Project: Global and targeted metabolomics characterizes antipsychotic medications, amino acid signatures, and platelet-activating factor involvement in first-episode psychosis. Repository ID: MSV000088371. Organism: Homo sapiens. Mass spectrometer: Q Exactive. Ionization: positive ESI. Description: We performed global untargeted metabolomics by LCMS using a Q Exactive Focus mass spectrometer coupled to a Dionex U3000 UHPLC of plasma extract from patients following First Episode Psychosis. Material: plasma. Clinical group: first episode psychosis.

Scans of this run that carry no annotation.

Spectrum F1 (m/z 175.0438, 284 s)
++++ (over 60%): [56.9651]
++ (5 to 25%): [53.0024 / 55.9347 / 57.0702 / 96.0513 / 97.0075 / 127.9191]
+ (up to 5%): [51.0408 / 56.9223]

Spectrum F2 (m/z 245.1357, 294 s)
++++ (over 60%): [85.0283 / 245.1360]
++ (5 to 25%): [56.9649 / 83.0490 / 185.0811]

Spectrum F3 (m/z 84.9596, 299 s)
++++ (over 60%): [56.9651]
++ (5 to 25%): [53.0026 / 71.9520 / 84.9597]

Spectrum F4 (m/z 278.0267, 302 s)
++++ (over 60%): [56.9651]
+++ (25 to 60%): [231.9955 / 250.0049]
++ (5 to 25%): [71.0168 / 91.9230 / 115.1437 / 183.8139 / 236.0710]
+ (up to 5%): [73.9910 / 235.8672]

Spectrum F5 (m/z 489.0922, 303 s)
++++ (over 60%): [421.1051]
++ (5 to 25%): [62.9819 / 422.1095 / 489.0930]

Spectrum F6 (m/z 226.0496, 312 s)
++++ (over 60%): [56.9651]
+++ (25 to 60%): [203.0339]
++ (5 to 25%): [142.0178 / 160.0279 / 221.0446]
+ (up to 5%): [90.9766 / 134.0124 / 178.0381]

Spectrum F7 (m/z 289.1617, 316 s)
++++ (over 60%): [289.1621]
+++ (25 to 60%): [90.9764]
++ (5 to 25%): [56.9651 / 220.9346]
+ (up to 5%): [50.0798 / 53.9012 / 67.0176 / 156.8525 / 266.8829 / 282.7734]

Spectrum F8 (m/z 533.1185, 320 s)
++++ (over 60%): [465.1321]
+++ (25 to 60%): [533.1181]
++ (5 to 25%): [62.9819 / 86.9639 / 416.9399 / 466.1337]
+ (up to 5%): [65.0012]

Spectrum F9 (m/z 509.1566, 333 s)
++++ (over 60%): [509.1577]
++ (5 to 25%): [62.9820 / 118.9718]
+ (up to 5%): [56.0766 / 61.9741 / 77.9687 / 91.9201 / 91.9250 / 103.9842 / 149.1913 / 239.0413 / 360.6998]

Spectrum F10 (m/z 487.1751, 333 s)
++++ (over 60%): [487.1755]
++ (5 to 25%): [51.9776 / 81.8941 / 84.0806 / 91.9229 / 103.8665 / 337.3934 / 338.1700 / 429.1696]

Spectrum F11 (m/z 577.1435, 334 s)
++++ (over 60%): [509.1573]
+++ (25 to 60%): [577.1437]
++ (5 to 25%): [62.9819 / 118.9716 / 510.1620]
+ (up to 5%): [61.9742 / 103.9841 / 168.1505 / 370.2078 / 383.1247]

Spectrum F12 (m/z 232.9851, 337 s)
++++ (over 60%): [153.0284 / 232.9853]
+++ (25 to 60%): [56.9650]
++ (5 to 25%): [55.0816 / 58.9301 / 62.0310 / 81.9967 / 84.9599 / 151.9979]

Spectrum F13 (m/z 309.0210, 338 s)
++++ (over 60%): [56.9651 / 199.0277 / 280.9998]
+++ (25 to 60%): [184.0043 / 262.9894]
++ (5 to 25%): [181.0165 / 183.0329 / 201.0437 / 217.0388 / 244.9784 / 286.0049 / 304.0135]
+ (up to 5%): [122.8564 / 202.0142 / 282.0008]

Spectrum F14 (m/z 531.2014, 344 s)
++++ (over 60%): [531.2029]
++ (5 to 25%): [91.9235]
+ (up to 5%): [52.9713 / 59.0220 / 62.9821 / 103.0386 / 120.1357 / 121.8741 / 234.1577 / 246.8137]

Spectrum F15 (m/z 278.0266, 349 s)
++++ (over 60%): [56.9651]
+++ (25 to 60%): [231.9950 / 250.0055]
++ (5 to 25%): [236.0710]
+ (up to 5%): [69.9773 / 73.9914 / 255.0116 / 273.0220]

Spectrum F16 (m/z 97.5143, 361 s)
++++ (over 60%): [56.9651]
++ (5 to 25%): [55.9347 / 72.9371 / 90.9477]

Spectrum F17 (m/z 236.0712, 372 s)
++++ (over 60%): [56.9651]
+++ (25 to 60%): [231.9949]
++ (5 to 25%): [73.9912 / 91.9228 / 150.1626 / 196.1705 / 236.0721]
+ (up to 5%): [63.9299 / 67.0863 / 102.0830 / 123.0919 / 187.8572]

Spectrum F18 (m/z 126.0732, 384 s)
++++ (over 60%): [56.9651 / 84.9596 / 93.0366]
++ (5 to 25%): [71.9519 / 75.0262 / 79.0209 / 102.9702 / 120.9807 / 126.0734]
+ (up to 5%): [94.0361 / 95.0159]

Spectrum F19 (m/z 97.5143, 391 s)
++++ (over 60%): [56.9651]
++ (5 to 25%): [55.9347 / 72.9370 / 90.9478]
+ (up to 5%): [91.9257]

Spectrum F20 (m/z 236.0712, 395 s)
++++ (over 60%): [56.9651]
+++ (25 to 60%): [231.9953]
++ (5 to 25%): [73.9914]

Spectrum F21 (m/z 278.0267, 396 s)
++++ (over 60%): [56.9651]
+++ (25 to 60%): [231.9949 / 250.0053]
++ (5 to 25%): [73.9912 / 236.0707 / 255.0106]
+ (up to 5%): [74.9754 / 77.9537 / 88.0961 / 213.9847 / 273.0217]

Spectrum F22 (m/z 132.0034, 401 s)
++++ (over 60%): [56.9650 / 72.9371 / 97.0076 / 122.0192]
+++ (25 to 60%): [55.9347 / 86.0964 / 90.9476 / 99.0032]
++ (5 to 25%): [53.0025 / 54.0726 / 57.9350 / 62.9293 / 71.9294 / 78.9971 / 93.0367 / 113.9635]

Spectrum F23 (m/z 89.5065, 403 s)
++++ (over 60%): [56.9651]
+++ (25 to 60%): [55.9347 / 72.9371]
+ (up to 5%): [53.0261]

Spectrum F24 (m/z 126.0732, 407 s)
++++ (over 60%): [56.9651 / 84.9596 / 93.0366]
+++ (25 to 60%): [102.9702]
++ (5 to 25%): [71.9519 / 75.0261 / 79.0210 / 120.9809]
+ (up to 5%): [58.9951 / 61.0107 / 81.0001 / 94.0359 / 95.0157 / 126.0738]

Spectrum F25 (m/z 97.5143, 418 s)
++++ (over 60%): [56.9650]
++ (5 to 25%): [55.9347 / 72.9371 / 90.9477]

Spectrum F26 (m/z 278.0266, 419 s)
++++ (over 60%): [56.9650]
+++ (25 to 60%): [231.9949 / 250.0054]
++ (5 to 25%): [236.0715]
+ (up to 5%): [73.9911 / 74.9758 / 88.0767 / 91.9241 / 251.0074 / 255.0122 / 273.0233]

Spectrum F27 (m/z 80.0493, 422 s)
++++ (over 60%): [56.9650]
+++ (25 to 60%): [53.0026]
++ (5 to 25%): [80.0495]
+ (up to 5%): [63.9977]

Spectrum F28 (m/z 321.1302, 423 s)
++++ (over 60%): [321.1308]
++ (5 to 25%): [56.9651]
+ (up to 5%): [54.9280 / 91.9236 / 106.1468 / 187.0274]

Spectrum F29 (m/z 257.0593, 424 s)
++++ (over 60%): [56.9650]
+++ (25 to 60%): [211.0274 / 229.0388]
++ (5 to 25%): [51.0232]

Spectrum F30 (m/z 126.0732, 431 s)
++++ (over 60%): [56.9651 / 84.9596]
++ (5 to 25%): [71.9518 / 93.0365 / 102.9702 / 120.9808]

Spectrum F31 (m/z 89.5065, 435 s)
++++ (over 60%): [56.9651]
+++ (25 to 60%): [55.9347]
++ (5 to 25%): [72.9371]
+ (up to 5%): [52.0201 / 57.0461]

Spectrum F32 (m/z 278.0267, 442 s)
++++ (over 60%): [56.9651]
+++ (25 to 60%): [231.9944 / 250.0059]
++ (5 to 25%): [236.0717 / 255.0118]
+ (up to 5%): [58.9616 / 72.0183 / 73.9913 / 93.0950 / 137.9839 / 151.9413]

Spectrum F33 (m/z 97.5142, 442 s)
++++ (over 60%): [56.9650]
++ (5 to 25%): [55.9347 / 72.9371 / 90.9478]

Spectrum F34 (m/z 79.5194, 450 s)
++++ (over 60%): [56.9650]
+++ (25 to 60%): [53.0025]
++ (5 to 25%): [63.9978]
+ (up to 5%): [50.5838 / 61.0110 / 61.1883]

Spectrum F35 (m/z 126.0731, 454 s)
++++ (over 60%): [56.9650 / 84.9596]
++ (5 to 25%): [71.9519 / 93.0365 / 102.9702 / 120.9808]

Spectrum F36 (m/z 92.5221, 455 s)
++++ (over 60%): [52.0185 / 60.9579]
+++ (25 to 60%): [56.9650 / 58.9610 / 59.9304 / 62.9292]
++ (5 to 25%): [53.0024 / 53.9977 / 63.9286]
+ (up to 5%): [65.0390 / 73.8971]

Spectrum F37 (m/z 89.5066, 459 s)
++++ (over 60%): [56.9650]
+++ (25 to 60%): [55.9346 / 72.9372]
+ (up to 5%): [55.9858 / 66.0370]

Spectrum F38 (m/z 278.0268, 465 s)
++++ (over 60%): [56.9650]
+++ (25 to 60%): [231.9951 / 250.0047]
++ (5 to 25%): [236.0712]
+ (up to 5%): [73.9911 / 110.9349]

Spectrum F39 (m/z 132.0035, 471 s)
++++ (over 60%): [97.0075]
+++ (25 to 60%): [55.9347 / 72.9371 / 99.0031 / 122.0192]
++ (5 to 25%): [53.0027 / 56.9652 / 57.9350 / 86.0964 / 90.9475 / 91.9247]
+ (up to 5%): [50.0157]

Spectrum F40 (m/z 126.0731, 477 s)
++++ (over 60%): [56.9651 / 84.9596]
+++ (25 to 60%): [102.9702]
++ (5 to 25%): [71.9519 / 93.0366 / 120.9807]
